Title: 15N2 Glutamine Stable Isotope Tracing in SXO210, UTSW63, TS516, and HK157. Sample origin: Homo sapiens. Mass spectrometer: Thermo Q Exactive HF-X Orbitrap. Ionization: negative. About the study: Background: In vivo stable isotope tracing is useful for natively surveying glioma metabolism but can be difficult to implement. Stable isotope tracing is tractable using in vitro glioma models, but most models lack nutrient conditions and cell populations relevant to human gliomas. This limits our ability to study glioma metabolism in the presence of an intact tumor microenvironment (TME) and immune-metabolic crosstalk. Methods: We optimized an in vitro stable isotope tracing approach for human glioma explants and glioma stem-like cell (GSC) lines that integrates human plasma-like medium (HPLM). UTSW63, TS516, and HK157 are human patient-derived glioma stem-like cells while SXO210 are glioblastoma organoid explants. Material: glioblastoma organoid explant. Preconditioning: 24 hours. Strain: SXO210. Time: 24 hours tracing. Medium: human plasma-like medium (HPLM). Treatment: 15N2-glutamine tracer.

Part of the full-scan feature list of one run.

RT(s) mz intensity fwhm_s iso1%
821 154.966 8.0e4 14 -
821 197.958 5.8e4 8 -
821 297.243 5.2e4 18 -
822 334.969 4.7e4 9 -
823 94.993 5.6e5 23 -
823 165.010 2.1e5 15 -
824 164.148 6.6e4 70 -
824 138.987 6.3e4 13 -
824 141.048 5.5e4 57 -
824 418.901 5.1e4 45 -
824 199.134 5.1e4 15 -
824 115.015 4.3e4 15 -
824 166.027 3.9e4 9 -
826 165.007 2.3e5 29 -
826 106.041 8.1e4 10 -
826 356.898 7.0e4 67 -
826 358.838 5.7e4 14 -
826 173.082 5.4e4 38 -
826 113.061 4.3e4 10 -
826 360.932 3.7e4 7 -
827 171.139 7.2e4 21 -
827 215.067 6.1e4 37 -
827 200.912 5.2e4 31 -
827 265.944 5.0e4 16 -
827 164.462 5.0e4 14 -
828 121.054 3.4e5 6 -
828 137.940 3.3e5 7 -
828 119.059 1.6e5 13 -
828 260.873 1.2e5 14 -
828 178.972 1.1e5 15 -
828 196.065 6.7e4 29 -
828 155.037 6.0e4 32 -
828 255.238 4.6e4 16 -
828 131.071 4.4e4 17 -
828 123.904 4.0e4 8 -
828 288.909 3.8e4 12 -
829 165.027 2.5e5 22 -
829 139.007 8.5e4 44 -
829 109.942 6.6e4 18 -
829 351.860 6.5e4 10 -
829 168.050 5.6e4 20 -
830 137.035 7.1e4 12 -
830 274.948 5.9e4 25 -
830 242.985 5.3e4 33 -
830 87.047 4.6e4 12 -
831 225.248 1.9e5 44 -
831 96.977 8.3e4 45 -
831 237.091 5.9e4 14 -
831 177.040 5.9e4 10 -
831 252.944 4.7e4 40 -
831 165.578 4.5e4 10 -
831 335.902 4.4e4 9 -
831 293.176 4.4e4 8 -
832 77.040 2.6e5 14 -
832 165.983 1.1e5 33 -
832 166.018 9.4e4 16 -
832 154.966 6.6e4 32 -
832 312.172 6.5e4 38 -
832 352.105 3.9e4 9 -
834 165.002 1.8e5 7 -
834 119.011 1.4e5 14 -
834 99.009 1.1e5 17 -
834 127.001 6.1e4 42 -
834 299.026 4.0e4 13 -
834 490.840 3.8e4 12 -
834 154.950 3.8e4 10 -
835 299.002 1.1e5 42 -
835 164.462 6.0e4 24 -
835 408.892 5.8e4 88 -
835 282.207 5.2e4 36 -
835 328.984 4.8e4 15 -
835 234.921 4.5e4 24 -
835 337.898 4.3e4 20 -
835 112.040 4.0e4 9 -
836 121.032 2.5e5 6 -
836 132.030 1.2e5 7 -
836 123.056 6.1e4 32 -
836 127.040 4.9e4 29 -
836 224.877 3.8e4 8 -
837 121.054 2.8e5 7 -
837 474.866 6.6e4 47 -
837 278.929 5.1e4 21 -
837 550.861 4.2e4 13 -
838 164.978 6.0e5 8 -
839 165.002 1.7e5 18 -
839 98.967 8.3e4 22 -
839 434.928 6.9e4 36 -
839 334.969 6.7e4 7 -
839 87.020 4.4e4 45 -
839 281.248 4.3e4 33 -
841 77.040 2.1e5 7 -
841 165.028 1.9e5 5 -
841 120.035 1.3e5 70 -
841 272.097 4.0e4 13 -
842 410.928 5.4e4 21 -
842 323.037 5.3e4 44 -
842 185.082 5.3e4 28 -
843 99.009 9.4e4 14 -
843 271.105 9.0e4 51 -
843 297.153 8.4e4 58 -
843 237.091 6.6e4 16 -
843 312.172 5.4e4 17 -
843 438.900 4.7e4 35 -
843 233.155 4.3e4 35 -
843 259.921 4.2e4 23 -
843 84.009 4.1e4 7 -
844 388.892 1.8e5 94 -
844 222.028 1.3e5 32 -
844 119.059 1.3e5 22 -
844 121.039 8.3e4 33 -
844 194.910 7.6e4 29 -
844 196.065 7.3e4 9 -
844 180.088 7.1e4 39 -
844 207.051 6.3e4 22 -
844 128.038 5.9e4 10 -
844 123.020 4.5e4 40 -
844 488.905 4.4e4 21 -
844 197.958 4.3e4 21 -
844 168.050 4.2e4 12 -
844 214.926 3.7e4 14 -
845 165.007 2.8e5 28 -
845 143.071 1.5e5 38 -
845 98.967 1.0e5 30 -
845 238.994 8.0e4 20 -
845 134.047 7.9e4 25 -
845 252.884 5.0e4 40 -
846 165.031 2.2e5 12 -
846 178.972 1.1e5 15 -
846 164.149 6.0e4 25 -
846 164.984 4.7e4 10 -
847 119.037 1.7e5 6 -
847 329.924 1.3e5 38 -
847 370.935 7.0e4 53 -
847 282.958 4.5e4 15 -
847 138.028 4.3e4 23 -
847 113.061 4.2e4 28 -
847 99.926 4.0e4 8 -
847 77.866 3.9e4 20 -
849 225.249 1.7e5 20 -
849 310.914 1.4e5 51 -
849 170.997 1.1e5 119 -
849 109.942 6.2e4 30 -
849 313.053 5.9e4 32 -
849 328.984 5.2e4 5 -
849 155.038 5.0e4 9 -
849 297.243 4.9e4 22 -
849 136.040 4.3e4 16 -
849 380.953 3.6e4 9 -
850 121.033 1.9e5 6 -
850 165.034 1.4e5 29 -
850 274.948 6.8e4 36 -
850 147.030 6.0e4 47 -
850 286.916 4.8e4 6 -
850 209.934 4.8e4 53 -
850 550.861 4.5e4 20 -
850 136.974 4.3e4 17 -
850 79.957 3.7e4 21 -
850 77.821 3.6e4 24 -
851 219.006 4.6e4 8 -
852 129.056 2.3e5 114 -
852 134.895 1.5e5 23 -
852 370.881 1.4e5 67 -
852 121.039 1.0e5 20 -
852 292.946 6.2e4 44 -
852 165.898 5.9e4 27 -
852 234.921 5.3e4 7 -
852 269.248 5.1e4 42 -
852 196.904 4.9e4 21 -
852 137.035 4.9e4 6 -
852 261.073 4.3e4 37 -
853 232.937 1.3e5 40 -
853 352.925 9.8e4 25 -
853 237.124 7.5e4 69 -
853 83.025 5.6e4 13 -
853 323.038 5.5e4 21 -
853 510.876 5.4e4 59 -
853 265.944 3.6e4 20 -
854 84.991 1.1e5 36 -
854 335.902 4.7e4 13 -
854 352.105 4.3e4 25 -
856 137.940 3.4e5 42 -
856 77.040 3.2e5 20 -
856 119.037 1.0e5 24 -
856 139.007 8.8e4 18 -
856 291.083 8.7e4 58 -
856 121.035 8.0e4 10 -
856 90.010 6.9e4 17 -
856 299.026 5.2e4 10 -
856 103.004 4.6e4 10 -
856 112.052 4.5e4 17 -
857 121.054 3.3e5 9 -
857 138.987 6.0e4 20 -
857 326.188 5.9e4 16 -
857 139.975 4.3e4 42 -
858 165.024 3.3e5 8 -
858 137.035 7.1e4 6 -
858 239.140 4.6e4 33 -
858 272.097 4.4e4 18 -
858 354.921 4.2e4 14 -
858 101.080 3.8e4 25 -
